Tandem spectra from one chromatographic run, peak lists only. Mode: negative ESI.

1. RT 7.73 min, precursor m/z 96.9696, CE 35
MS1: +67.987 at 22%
[78.9584, 100], [79.9568, 29], [96.9689, 12]

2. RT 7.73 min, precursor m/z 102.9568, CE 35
[53.8069, 97], [54.1740, 87], [62.9045, 91], [64.0098, 99], [75.7937, 100], [87.4361, 90]

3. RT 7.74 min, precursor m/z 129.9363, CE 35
[61.9878, 100], [87.8823, 5], [88.0398, 13]

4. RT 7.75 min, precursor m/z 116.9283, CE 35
[99.9251, 97], [100.9252, 5], [116.9277, 100]

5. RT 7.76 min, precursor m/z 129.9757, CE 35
[52.0765, 7], [61.9878, 100], [62.0336, 6], [76.9917, 7], [88.0397, 12], [116.0294, 6]

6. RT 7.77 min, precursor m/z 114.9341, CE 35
[97.9307, 100], [104.0512, 6], [114.9333, 94]

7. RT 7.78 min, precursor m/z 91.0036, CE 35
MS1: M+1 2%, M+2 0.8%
[54.4249, 83], [60.8083, 94], [65.5533, 100], [80.5368, 92]

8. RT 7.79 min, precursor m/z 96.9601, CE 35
[78.9584, 100], [79.9567, 25], [96.9594, 75]

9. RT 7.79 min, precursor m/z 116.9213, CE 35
[99.9251, 100], [100.9252, 5]

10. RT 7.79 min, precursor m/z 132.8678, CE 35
[78.9583, 3], [99.9251, 12], [100.9329, 65], [102.9313, 23], [115.0028, 5], [115.9199, 100], [132.8670, 57]

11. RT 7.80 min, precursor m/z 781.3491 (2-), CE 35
[87.0558, 25], [96.0082, 20], [109.0163, 55], [129.0661, 69], [173.4681, 21], [181.0972, 36], [225.0868, 42], [311.1706, 24], [772.3378, 56], [781.3432, 100]

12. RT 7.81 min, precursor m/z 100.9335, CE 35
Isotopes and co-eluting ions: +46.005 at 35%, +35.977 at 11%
[53.7459, 81], [57.0841, 91], [72.3972, 82], [95.7245, 100]

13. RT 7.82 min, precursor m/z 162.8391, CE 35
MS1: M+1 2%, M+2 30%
[51.0425, 4], [71.0004, 5], [75.8943, 4], [89.0230, 4], [94.9245, 7], [111.9751, 5], [118.9918, 8], [162.8382, 100]

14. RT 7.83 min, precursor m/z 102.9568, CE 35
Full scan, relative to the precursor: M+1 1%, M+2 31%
[55.7426, 88], [60.1314, 90], [60.1636, 88], [64.0131, 89], [75.4800, 98], [76.1622, 94], [79.1454, 98], [84.1916, 100], [87.7711, 87], [100.0897, 98]

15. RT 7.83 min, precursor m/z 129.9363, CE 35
[60.9039, 6], [61.9878, 100], [63.0831, 5], [88.0398, 13], [97.9305, 5], [104.1168, 5], [108.8714, 5]

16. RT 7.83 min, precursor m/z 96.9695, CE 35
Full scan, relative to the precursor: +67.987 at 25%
[78.9584, 100], [79.9567, 30]

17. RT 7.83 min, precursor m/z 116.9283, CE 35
[99.9251, 97], [100.9252, 5], [116.9277, 100]

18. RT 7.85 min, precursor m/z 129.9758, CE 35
[61.9878, 100], [88.0395, 25], [96.9029, 6], [110.8550, 5]

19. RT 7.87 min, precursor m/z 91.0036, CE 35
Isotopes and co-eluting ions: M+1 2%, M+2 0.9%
[53.8440, 92], [55.0016, 100], [72.3889, 93], [83.4071, 84], [89.3517, 87]

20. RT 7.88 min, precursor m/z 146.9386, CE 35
[61.9878, 100], [76.0894, 5], [89.0236, 15], [96.9437, 5], [100.9331, 6], [102.9313, 33], [102.9372, 5], [102.9479, 5]

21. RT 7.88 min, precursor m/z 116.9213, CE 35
[99.9251, 100], [100.9252, 5]

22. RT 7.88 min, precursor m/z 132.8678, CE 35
[96.9687, 4], [99.9249, 11], [100.9329, 62], [101.9330, 4], [102.9314, 23], [102.9370, 6], [115.9199, 100], [132.8670, 56]

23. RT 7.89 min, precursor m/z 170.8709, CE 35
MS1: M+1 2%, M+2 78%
[102.9561, 12], [125.8722, 5], [126.8802, 100]

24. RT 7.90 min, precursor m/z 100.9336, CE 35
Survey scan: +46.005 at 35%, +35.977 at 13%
[59.2174, 75], [63.8061, 76], [100.9329, 100]

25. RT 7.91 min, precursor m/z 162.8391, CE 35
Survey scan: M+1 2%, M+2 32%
[55.9182, 2], [89.0238, 3], [94.9240, 3], [162.8381, 100]

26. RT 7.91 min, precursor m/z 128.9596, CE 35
[84.8905, 5], [85.0288, 5], [97.9305, 7], [98.9384, 100], [108.8561, 5]

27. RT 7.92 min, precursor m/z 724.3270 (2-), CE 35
[113.0712, 8], [115.0505, 29], [148.7848, 6], [148.7945, 7], [164.0711, 11], [173.4693, 7], [181.0971, 11], [339.1657, 7], [715.3193, 20], [724.3220, 100]

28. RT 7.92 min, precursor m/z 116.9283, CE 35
[99.9251, 100], [100.9252, 5], [116.9277, 100]

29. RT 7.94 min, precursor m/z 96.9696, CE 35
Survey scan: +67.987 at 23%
[78.9584, 100], [79.9567, 28], [96.9689, 11]

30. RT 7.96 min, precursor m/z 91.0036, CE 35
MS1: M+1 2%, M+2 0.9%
[52.5213, 98], [52.6167, 93], [53.2840, 98], [61.1253, 100], [63.6640, 93], [65.0236, 90], [69.6714, 85], [72.6361, 92], [84.1741, 89], [89.1416, 95]

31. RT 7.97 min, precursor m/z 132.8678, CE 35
[96.9687, 3], [99.9252, 13], [100.9329, 61], [102.9313, 23], [102.9370, 5], [115.9199, 100], [132.8669, 70]

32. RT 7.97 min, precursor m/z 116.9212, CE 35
[99.9251, 100], [100.9253, 5]

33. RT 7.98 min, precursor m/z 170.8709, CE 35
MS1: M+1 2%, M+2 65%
[78.9584, 4], [102.9562, 11], [125.8722, 4], [126.8802, 100], [127.0753, 4]

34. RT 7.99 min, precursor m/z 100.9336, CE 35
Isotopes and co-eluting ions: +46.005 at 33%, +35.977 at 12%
[53.3921, 90], [61.6275, 85], [63.2291, 85], [65.4540, 99], [65.4584, 89], [69.7767, 100], [77.7385, 93], [91.1489, 87], [91.6994, 87]

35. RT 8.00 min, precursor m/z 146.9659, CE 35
[61.9878, 100], [89.0236, 7], [93.9142, 5], [100.9250, 6], [100.9326, 6], [102.9313, 29], [102.9371, 8], [102.9482, 9]

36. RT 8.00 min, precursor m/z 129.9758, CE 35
[61.9878, 100], [88.0396, 19], [101.0216, 5], [111.0772, 5]

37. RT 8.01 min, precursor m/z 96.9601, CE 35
[78.9584, 100], [79.9567, 27], [96.9594, 74]

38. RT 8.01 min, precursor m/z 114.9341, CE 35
[52.0401, 7], [87.0686, 8], [97.9307, 100], [114.9332, 95]

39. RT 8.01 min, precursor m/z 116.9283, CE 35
[99.9251, 95], [100.9252, 5], [116.9277, 100]

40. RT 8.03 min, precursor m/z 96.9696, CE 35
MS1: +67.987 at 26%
[78.9584, 100], [79.9567, 31], [96.9689, 10]

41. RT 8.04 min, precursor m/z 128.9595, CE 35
[63.0228, 4], [85.0290, 9], [97.9304, 8], [98.9384, 100], [116.9602, 4], [117.9998, 5]

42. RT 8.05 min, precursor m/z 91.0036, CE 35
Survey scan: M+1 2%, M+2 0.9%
[56.6765, 87], [71.7449, 93], [82.2193, 100]

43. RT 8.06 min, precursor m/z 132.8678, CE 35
[99.9251, 11], [100.9329, 57], [102.9313, 25], [102.9370, 5], [115.9200, 100], [132.8670, 54]

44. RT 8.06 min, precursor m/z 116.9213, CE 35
[99.9251, 100], [100.9253, 5]

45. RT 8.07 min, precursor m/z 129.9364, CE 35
[61.9878, 100], [84.9434, 7], [88.0396, 22]

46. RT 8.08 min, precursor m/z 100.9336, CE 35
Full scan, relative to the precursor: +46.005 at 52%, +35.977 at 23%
[74.0647, 73], [75.9759, 91], [90.0668, 83], [100.9326, 100]

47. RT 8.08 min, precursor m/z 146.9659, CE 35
[61.9878, 100], [89.0236, 20], [90.9480, 6], [100.9325, 7], [102.9312, 24], [102.9480, 19], [146.9648, 8]

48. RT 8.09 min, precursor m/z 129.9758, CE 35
[61.9878, 100], [88.0399, 27], [89.9158, 6], [99.9532, 5], [105.0685, 6], [114.0822, 6]

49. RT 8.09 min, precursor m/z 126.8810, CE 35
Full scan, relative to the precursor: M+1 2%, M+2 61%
[54.2246, 44], [56.1193, 40], [58.6164, 52], [59.3454, 42], [65.0324, 40], [72.5499, 43], [75.7680, 47], [76.8462, 40], [84.1397, 38], [126.8800, 100]

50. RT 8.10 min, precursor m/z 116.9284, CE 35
[99.9251, 95], [100.9253, 5], [116.9277, 100]

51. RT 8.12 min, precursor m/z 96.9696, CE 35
[78.9584, 100], [79.9567, 36]

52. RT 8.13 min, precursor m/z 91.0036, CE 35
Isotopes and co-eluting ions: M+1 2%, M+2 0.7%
[54.4111, 88], [55.4817, 95], [56.6032, 100], [63.9625, 95], [65.8471, 88]

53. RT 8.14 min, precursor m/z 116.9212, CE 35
[73.0289, 3], [99.9251, 100], [100.9252, 6]

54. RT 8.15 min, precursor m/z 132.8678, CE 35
[96.9689, 5], [99.9251, 14], [100.9329, 58], [102.9312, 30], [102.9370, 5], [115.9199, 100], [132.8670, 52]

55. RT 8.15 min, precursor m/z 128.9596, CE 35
[54.9651, 4], [97.9307, 7], [98.9385, 100]

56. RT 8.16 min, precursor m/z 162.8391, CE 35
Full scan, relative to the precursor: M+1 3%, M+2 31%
[51.9764, 2], [68.0963, 2], [83.1074, 2], [98.0027, 2], [113.9861, 2], [118.9921, 3], [123.0663, 2], [162.8384, 100]

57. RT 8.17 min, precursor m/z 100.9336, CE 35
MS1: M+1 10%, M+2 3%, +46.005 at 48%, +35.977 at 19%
[68.9688, 86], [92.8835, 100]

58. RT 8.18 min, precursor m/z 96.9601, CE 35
[78.9586, 100], [79.9569, 35], [96.9596, 90]

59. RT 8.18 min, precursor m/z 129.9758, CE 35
[51.2289, 5], [53.2326, 7], [61.9879, 100], [67.1260, 7], [72.4723, 7], [79.2624, 6], [80.4003, 6], [88.0398, 24], [98.8047, 6]

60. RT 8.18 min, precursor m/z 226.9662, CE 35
[78.9584, 8], [86.9932, 15], [102.9883, 30], [114.9882, 7], [130.9830, 100], [139.1123, 64], [148.8066, 8], [148.8159, 5], [158.9779, 75], [181.0707, 8]

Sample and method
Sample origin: Homo sapiens
Acquired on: Thermo Fusion Tribrid Orbitrap
Preparation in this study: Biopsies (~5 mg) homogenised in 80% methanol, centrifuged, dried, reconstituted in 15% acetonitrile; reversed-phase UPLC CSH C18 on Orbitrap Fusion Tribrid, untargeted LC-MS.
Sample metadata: material: colon biopsy; treatment: none (non-IBD control); clinical group: non-IBD control; sample source: Biopsy; factor: Control
Dataset: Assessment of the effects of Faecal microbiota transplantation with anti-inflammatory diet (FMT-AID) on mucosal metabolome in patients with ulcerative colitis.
